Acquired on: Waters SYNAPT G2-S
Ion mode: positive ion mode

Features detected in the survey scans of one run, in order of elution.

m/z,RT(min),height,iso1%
269.918,0.51,6.6e2,-
140.069,0.63,1.6e3,-
184.980,0.91,3.2e3,-
636.141,0.91,2.8e3,-
291.069,0.91,2.8e3,-
258.980,0.91,1.9e3,-
141.041,0.91,1.7e3,-
174.998,0.91,5.4e2,-
187.127,0.91,5.4e2,-
133.929,0.91,4.0e2,-
131.931,0.99,1.7e3,-
432.012,0.99,1.7e3,-
135.003,0.99,1.5e3,-
146.028,0.99,1.4e3,-
132.988,0.99,1.4e3,-
154.969,0.99,1.4e3,-
378.940,0.99,9.7e2,-
190.992,0.99,6.2e2,-
305.968,0.99,5.6e2,-
211.917,0.99,3.5e2,-
110.976,1.04,3.3e3,-
136.015,1.04,3.0e3,-
205.987,1.04,2.8e3,-
112.956,1.04,2.8e3,-
130.967,1.04,2.5e3,-
335.977,1.04,2.1e3,-
263.957,1.04,1.9e3,-
223.938,1.04,1.8e3,-
100.992,1.04,1.6e3,-
193.930,1.04,1.6e3,-
233.982,1.04,1.5e3,-
201.007,1.04,1.3e3,-
226.962,1.04,1.3e3,-
375.052,1.04,1.2e3,-
161.961,1.04,1.2e3,-
174.992,1.04,1.2e3,-
115.956,1.04,1.0e3,-
299.933,1.04,9.9e2,-
153.912,1.04,9.7e2,-
199.960,1.04,9.5e2,-
